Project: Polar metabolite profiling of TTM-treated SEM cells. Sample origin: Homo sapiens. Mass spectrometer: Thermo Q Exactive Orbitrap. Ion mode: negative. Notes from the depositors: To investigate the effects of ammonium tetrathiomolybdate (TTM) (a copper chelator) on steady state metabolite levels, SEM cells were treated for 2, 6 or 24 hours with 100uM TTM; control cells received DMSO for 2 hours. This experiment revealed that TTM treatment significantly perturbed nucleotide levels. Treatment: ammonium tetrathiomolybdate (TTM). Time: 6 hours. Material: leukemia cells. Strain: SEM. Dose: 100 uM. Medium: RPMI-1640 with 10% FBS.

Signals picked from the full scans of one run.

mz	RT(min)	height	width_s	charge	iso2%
153.997	0.15	2.2e6	54	-	-
166.054	0.23	2.4e6	11	-	-
135.945	0.37	8.1e5	194	-	-
107.036	0.39	2.6e5	5	-	-
137.940	0.49	3.3e5	88	-	-
166.054	0.81	2.5e6	35	-	-
350.860	0.89	2.4e5	75	-	-
166.054	0.95	2.7e6	12	-	-
166.054	1.11	2.6e6	16	-	-
272.883	1.32	2.2e6	75	-	-
195.905	1.32	8.2e5	72	-	-
273.882	1.32	4.2e5	76	-	-
192.911	1.32	2.7e5	71	-	-
116.928	1.33	1.8e6	89	-	-
170.997	1.33	3.4e5	9	-	-
788.548	1.37	3.7e6	25	1	14
887.567	1.37	2.9e6	14	1	21
834.531	1.37	1.3e6	10	1	-
883.537	1.37	1.3e6	14	1	-
747.519	1.37	1.1e6	15	-	-
786.532	1.37	1.0e6	13	1	-
836.547	1.37	9.7e5	13	1	29
760.517	1.37	9.6e5	17	1	-
819.520	1.37	7.9e5	9	1	-
775.552	1.37	6.9e5	17	1	-
812.547	1.37	6.1e5	10	1	-
810.531	1.37	5.1e5	14	1	-
911.566	1.37	4.5e5	10	1	-
909.551	1.37	3.8e5	14	1	-
814.561	1.37	3.7e5	14	1	29
913.582	1.37	2.5e5	10	-	-
861.553	1.39	1.2e6	15	1	-
865.506	1.39	1.2e6	9	1	-
863.568	1.39	1.0e6	16	1	18
473.281	1.39	7.4e5	20	-	-
143.915	1.39	6.1e5	6	-	-
534.301	1.39	5.8e5	9	1	-
746.513	1.39	4.7e5	24	-	-
773.536	1.39	4.2e5	16	-	-
859.537	1.39	3.0e5	7	1	-
456.273	1.39	3.0e5	10	-	-
393.769	1.39	3.0e5	25	-	-
717.300	1.39	2.4e5	12	-	-
312.290	1.41	2.3e6	10	1	-
484.305	1.41	1.9e6	12	1	-
165.040	1.41	1.8e6	10	-	-
284.259	1.41	1.7e6	10	1	-
239.059	1.41	1.6e6	23	-	-
328.285	1.41	9.4e5	8	1	-
434.308	1.41	8.0e5	10	-	-
626.272	1.41	8.0e5	9	1	-
223.028	1.41	7.6e5	12	-	-
599.500	1.41	3.9e5	8	1	-
720.498	1.41	3.7e5	22	1	-
149.009	1.41	2.6e5	9	-	-
240.058	1.41	2.4e5	8	-	-
766.543	1.43	1.5e6	33	-	-
313.078	1.43	1.0e6	12	-	-
722.515	1.43	1.0e6	24	1	-
764.525	1.43	9.4e5	25	1	-
282.280	1.43	6.7e5	9	1	-
536.504	1.43	6.6e5	10	1	-
802.562	1.43	4.3e5	24	1	-
697.293	1.43	2.5e5	8	-	-
297.047	1.43	2.1e5	7	-	-
748.531	1.45	1.2e6	30	1	-
774.546	1.45	7.5e5	13	-	-
698.560	1.45	6.8e5	13	-	-
743.544	1.45	6.5e5	41	-	-
894.588	1.45	5.8e5	20	-	-
845.577	1.45	4.7e5	31	-	-
134.894	1.45	3.2e5	29	-	-
832.572	1.45	2.6e5	35	-	-
326.270	1.45	2.1e5	8	-	-
339.200	1.47	2.4e6	23	1	8
818.557	1.47	2.1e6	29	1	-
870.590	1.47	1.1e6	32	1	-
892.573	1.47	6.9e5	17	-	-
842.559	1.47	6.8e5	20	-	-
866.557	1.47	6.2e5	25	1	-
790.528	1.47	3.5e5	21	-	-
762.512	1.47	3.3e5	22	-	-
769.561	1.47	3.3e5	33	-	-
816.542	1.47	2.6e5	8	-	-
533.311	1.47	2.3e5	10	-	-
297.152	1.49	3.2e6	23	1	-
792.542	1.49	3.0e6	32	1	-
265.147	1.49	1.1e6	8	-	-
767.547	1.49	6.7e5	28	-	-
778.563	1.49	4.5e5	23	-	-
874.619	1.49	4.4e5	47	-	-
724.529	1.49	3.5e5	37	-	-
575.994	1.49	2.5e5	10	-	-
251.165	1.51	1.6e6	22	1	-
298.942	1.51	9.7e5	17	-	-
822.579	1.51	7.8e5	47	-	-
269.248	1.51	5.5e5	18	-	-
799.253	1.51	3.7e5	16	-	-
381.229	1.51	3.5e5	9	-	-
353.199	1.51	3.4e5	21	-	-
740.524	1.51	3.3e5	32	-	-
850.612	1.51	3.3e5	9	-	-
873.607	1.51	3.1e5	26	-	-
156.001	1.51	3.0e5	23	-	-
379.026	1.53	1.2e6	8	-	-
868.574	1.53	1.1e6	26	1	-
844.574	1.53	1.1e6	26	-	-
244.008	1.53	9.6e5	24	-	-
751.552	1.53	8.2e5	31	1	-
369.980	1.53	5.5e5	10	-	-
331.139	1.53	5.5e5	22	-	-
806.556	1.53	4.3e5	32	1	-
316.010	1.53	3.5e5	17	-	-
699.497	1.53	3.4e5	14	-	-
699.563	1.53	3.3e5	17	-	-
253.217	1.53	3.2e5	26	-	-
749.191	1.53	3.1e5	11	-	-
94.225	1.53	2.9e5	24	-	-
717.528	1.53	2.2e5	31	-	-
265.028	1.55	3.2e6	25	-	-
763.564	1.55	2.5e6	37	1	16
423.019	1.55	1.6e6	8	-	-
281.248	1.55	1.3e6	26	-	-
391.023	1.55	1.3e6	25	-	-
123.998	1.55	1.0e6	29	-	-
366.981	1.55	6.3e5	24	-	-
226.028	1.55	4.9e5	10	-	-
388.060	1.55	4.8e5	23	-	-
714.509	1.55	4.5e5	23	-	-
248.079	1.55	3.8e5	13	-	-
305.974	1.55	3.7e5	20	-	-
616.472	1.55	3.6e5	29	-	-
840.543	1.55	3.2e5	24	-	-
795.558	1.55	2.6e5	32	-	-
269.212	1.55	2.5e5	17	-	-
180.012	1.57	1.5e6	24	-	-
522.920	1.57	1.4e6	29	-	-
798.251	1.57	1.0e6	17	-	-
259.984	1.57	8.2e5	26	-	-
447.133	1.57	7.5e5	21	1	-
456.963	1.57	6.7e5	17	-	-
105.751	1.57	5.7e5	25	-	-
878.974	1.57	5.1e5	22	-	-
426.986	1.57	4.8e5	22	-	-
486.939	1.57	4.1e5	25	-	-
257.989	1.57	3.8e5	28	-	-
154.003	1.57	3.7e5	8	-	-
327.163	1.57	3.3e5	8	-	-
182.028	1.57	3.1e5	14	-	-
150.014	1.57	2.3e5	6	-	-
325.165	1.57	2.2e5	7	-	-
275.979	1.58	2.0e6	23	-	-
420.032	1.58	1.5e6	25	-	-
260.992	1.58	1.4e6	22	1	-
212.002	1.58	9.8e5	21	-	-
94.114	1.58	8.3e5	22	-	-
815.030	1.58	7.7e5	16	1	-
365.988	1.58	7.6e5	28	-	-
94.112	1.58	6.3e5	22	-	-
154.996	1.58	6.0e5	23	-	-
334.001	1.58	5.2e5	24	-	-
94.753	1.58	5.0e5	25	-	-
806.593	1.58	4.9e5	59	1	-
363.977	1.58	4.7e5	26	-	-
241.217	1.58	4.4e5	40	-	-
225.149	1.58	4.2e5	25	-	-
804.577	1.58	3.0e5	32	-	-
671.465	1.58	2.8e5	17	-	-
278.983	1.58	2.7e5	20	-	-
94.224	1.58	2.6e5	22	-	-
230.994	1.58	2.5e5	25	-	-
896.602	1.58	2.3e5	25	-	-
164.017	1.58	2.2e5	24	-	-
152.988	1.60	2.6e6	29	-	-
408.980	1.60	2.6e6	25	1	21
276.987	1.60	1.8e6	24	-	-
224.002	1.60	1.2e6	23	-	-
185.968	1.60	8.2e5	28	-	-
259.118	1.60	8.1e5	21	-	-
239.128	1.60	7.1e5	28	-	-
168.966	1.60	6.8e5	22	-	-
382.997	1.60	6.3e5	20	-	-
151.981	1.60	5.7e5	18	-	-
195.139	1.60	5.6e5	24	-	-
227.016	1.60	5.2e5	24	-	-
290.990	1.60	5.2e5	22	-	-
716.525	1.60	5.1e5	35	-	-
700.530	1.60	4.9e5	43	-	-
313.238	1.60	3.9e5	20	-	-
266.147	1.60	3.3e5	22	-	-
135.986	1.60	3.2e5	16	-	-
214.000	1.60	3.0e5	17	-	-
181.087	1.60	2.9e5	65	-	-
735.530	1.60	2.9e5	16	-	-
225.010	1.60	2.7e5	13	-	-
154.993	1.60	2.4e5	23	-	-
397.225	1.60	2.4e5	25	-	-
742.541	1.62	1.4e6	40	-	-
455.970	1.62	1.2e6	26	-	-
309.170	1.62	1.1e6	29	-	-
317.160	1.62	6.0e5	28	-	-
179.017	1.62	5.6e5	18	-	-
305.018	1.62	5.5e5	25	-	-
523.922	1.62	4.2e5	26	-	-
221.154	1.62	4.2e5	52	-	-
893.576	1.62	3.9e5	17	-	-
284.158	1.62	3.9e5	22	-	-
584.356	1.62	3.7e5	30	-	-
735.173	1.62	2.9e5	16	-	-
337.205	1.62	2.2e5	26	-	-
848.605	1.64	2.0e6	63	1	-
872.603	1.64	6.0e5	9	-	-
860.612	1.64	4.9e5	35	1	-
843.562	1.64	3.8e5	21	-	-
392.027	1.64	3.7e5	15	-	-
761.518	1.64	3.0e5	6	-	-
353.974	1.64	2.7e5	24	-	-
750.548	1.66	1.6e6	44	-	-
299.149	1.66	1.2e6	29	-	-
269.139	1.66	1.1e6	26	1	-
426.998	1.66	7.7e5	22	-	-
274.002	1.66	6.9e5	23	-	-
794.552	1.66	6.6e5	30	-	-
287.149	1.66	5.7e5	13	-	-
122.991	1.66	5.1e5	26	-	-
832.985	1.66	4.9e5	11	-	-
281.139	1.66	4.9e5	32	-	-
895.590	1.66	2.9e5	10	-	-
289.023	1.66	2.9e5	20	-	-
318.997	1.66	2.8e5	21	-	-
791.546	1.66	2.5e5	24	-	-
779.567	1.66	2.5e5	25	-	-
341.160	1.66	2.3e5	9	-	-
817.029	1.66	2.1e5	15	-	-
283.154	1.68	2.3e6	26	-	-
744.556	1.68	1.0e6	72	-	-
294.179	1.68	8.3e5	54	-	-
226.008	1.68	6.6e5	23	-	-
337.012	1.68	5.3e5	24	-	-
383.007	1.68	5.2e5	23	-	-
241.144	1.68	4.0e5	33	-	-
266.031	1.68	3.8e5	22	-	-
761.550	1.68	3.7e5	29	-	-
351.217	1.68	3.2e5	20	-	-
421.036	1.68	3.2e5	23	-	-
556.326	1.68	2.9e5	25	-	-
237.149	1.68	2.9e5	26	-	-
349.202	1.68	2.9e5	15	-	-
311.149	1.68	2.7e5	24	-	-
238.108	1.68	2.6e5	7	-	-
582.341	1.68	2.6e5	27	-	-
267.159	1.70	1.9e6	23	1	-
255.160	1.70	9.4e5	26	-	-
223.170	1.70	4.4e5	28	-	-
271.227	1.70	4.1e5	18	-	-
141.092	1.70	3.5e5	36	-	-
282.251	1.70	3.2e5	21	-	-
213.185	1.70	3.0e5	10	-	-
156.996	1.70	2.4e5	28	-	-
673.483	1.70	2.4e5	61	-	-
301.165	1.72	8.8e5	22	-	-
768.557	1.72	6.0e5	57	-	-
728.561	1.72	5.0e5	16	-	-
315.144	1.72	4.7e5	33	-	-
223.133	1.72	4.3e5	36	-	-
753.566	1.72	4.3e5	36	-	-
341.060	1.72	3.5e5	21	-	-
363.181	1.72	3.4e5	18	-	-
107.991	1.72	2.9e5	21	-	-
309.984	1.72	2.7e5	26	-	-
325.165	1.72	2.4e5	18	-	-
879.977	1.72	2.2e5	15	-	-
297.134	1.74	6.9e5	31	-	-
745.559	1.74	4.5e5	81	-	-
301.129	1.74	3.3e5	28	-	-
394.024	1.74	2.8e5	22	-	-
207.139	1.74	2.8e5	35	-	-
265.144	1.76	1.5e6	24	-	-
423.019	1.76	1.2e6	9	-	-
227.201	1.76	8.9e5	39	-	-
211.134	1.76	6.5e5	28	-	-
229.016	1.76	4.0e5	24	-	-
205.159	1.76	3.9e5	41	-	-
239.165	1.76	2.9e5	29	-	-
321.001	1.76	2.7e5	75	-	-
777.564	1.76	2.5e5	30	-	-
458.968	1.76	2.5e5	27	-	-
257.139	1.76	2.5e5	22	-	-
221.082	1.76	2.5e5	6	-	-
91.030	1.76	2.4e5	35	-	-
350.016	1.78	6.8e5	20	-	-
506.977	1.78	6.0e5	32	-	-
285.170	1.78	4.6e5	21	-	-
233.154	1.78	4.1e5	7	-	-
285.134	1.78	3.1e5	20	-	-
850.611	1.78	2.8e5	62	-	-
416.947	1.80	3.5e5	28	-	-
834.586	1.80	3.0e5	35	-	-
277.144	1.80	2.7e5	72	-	-
480.308	1.80	2.2e5	16	-	-
807.597	1.80	2.1e5	35	-	-
87.009	1.81	4.7e5	17	-	-
255.123	1.81	2.9e5	30	-	-
85.004	1.81	2.7e5	16	-	-
354.101	1.81	2.2e5	22	-	-
258.007	1.83	6.3e5	25	-	-
639.900	1.83	5.2e5	16	-	-
349.977	1.83	4.8e5	14	-	-
498.288	1.83	2.5e5	18	-	-
300.153	1.83	2.4e5	23	-	-
183.139	1.83	2.4e5	27	-	-
393.022	1.85	1.1e6	29	-	-
185.081	1.85	6.9e5	40	-	-
199.134	1.85	5.0e5	33	-	-
185.154	1.85	4.2e5	28	-	-
332.974	1.85	2.3e5	14	-	-
861.615	1.85	2.2e5	25	-	-
456.972	1.87	5.8e5	15	-	-
251.482	1.87	2.5e5	9	-	-
873.673	1.87	2.5e5	10	-	-
551.954	1.89	3.9e5	21	1	-
227.128	1.89	3.4e5	30	-	-
249.149	1.89	2.5e5	27	-	-
267.123	1.89	2.5e5	27	-	-
157.123	1.91	3.5e6	27	1	-
171.139	1.91	1.4e6	31	1	-
503.972	1.91	4.7e5	14	-	-
209.154	1.91	4.2e5	28	-	-
193.052	1.91	3.5e5	21	-	-
365.197	1.91	2.2e5	39	-	-
143.107	1.93	1.8e6	12	-	-
253.144	1.93	7.4e5	29	-	-
269.102	1.93	3.4e5	17	-	-
155.107	1.95	3.3e5	23	-	-
591.942	1.95	2.7e5	15	-	-
192.048	1.99	2.8e6	17	-	-
333.091	1.99	2.2e6	21	1	-
153.092	1.99	7.2e5	29	-	-
289.101	1.99	6.5e5	17	1	-
354.961	1.99	3.7e5	17	-	-
376.973	1.99	2.5e5	23	-	-
194.045	1.99	2.4e5	21	-	-
283.191	1.99	2.3e5	15	-	-
143.107	2.01	2.1e6	15	1	-
227.092	2.01	1.4e6	20	1	-
279.044	2.01	1.3e6	16	1	-
212.011	2.01	7.3e5	16	-	-
211.097	2.01	6.0e5	22	-	-
165.092	2.01	5.8e5	23	-	-
214.009	2.01	2.4e5	16	-	-
242.176	2.03	1.8e6	13	1	-
194.905	2.03	1.3e6	16	-	-
221.045	2.03	1.1e6	15	1	-
596.961	2.03	9.6e5	20	1	24
323.034	2.03	6.7e5	14	-	-
167.107	2.03	5.5e5	21	-	-
458.056	2.03	3.9e5	10	-	-
238.127	2.03	2.6e5	53	-	-
226.181	2.03	2.4e5	43	-	-
128.010	2.03	2.1e5	51	-	-
241.108	2.05	4.2e5	16	-	-
199.097	2.05	3.2e5	28	-	-
747.039	2.05	2.7e5	18	-	-
261.097	2.05	2.6e5	45	-	-
197.081	2.05	2.2e5	62	-	-
209.045	2.07	6.4e5	12	-	-
203.092	2.07	5.2e5	24	-	-
344.026	2.07	3.2e5	15	-	-
182.988	2.07	2.3e5	48	-	-
182.037	2.07	2.2e5	12	-	-
195.905	2.07	2.2e5	19	-	-
457.053	2.08	1.6e6	12	-	-
197.996	2.08	8.3e5	10	-	-
393.980	2.08	7.6e5	13	-	-
272.882	2.08	3.7e5	13	-	-
413.063	2.08	3.2e5	14	-	-
245.102	2.08	2.7e5	21	-	-
257.981	2.08	2.7e5	13	-	-
224.038	2.08	2.7e5	13	-	-
271.118	2.08	2.6e5	21	-	-
238.108	2.08	2.5e5	19	-	-
129.092	2.10	1.7e6	14	1	-
201.113	2.10	5.5e5	16	-	-
180.030	2.10	5.4e5	16	-	-
154.947	2.10	2.9e5	19	-	-
199.993	2.10	2.7e5	9	-	-
195.029	2.12	3.4e6	12	1	-
312.054	2.12	5.8e5	14	-	-
295.898	2.12	3.2e5	7	-	-
561.969	2.12	2.6e5	15	-	-
154.087	2.12	2.2e5	66	-	-
213.113	2.16	3.9e5	15	-	-
141.020	2.16	2.3e5	38	-	-
299.040	2.18	1.1e6	14	1	-
297.025	2.18	5.6e5	16	-	-
231.087	2.18	2.6e5	52	-	-
334.050	2.22	5.3e5	16	-	-
175.097	2.22	3.2e5	16	-	-
443.037	2.22	2.6e5	8	-	-
171.102	2.24	1.4e6	23	-	-
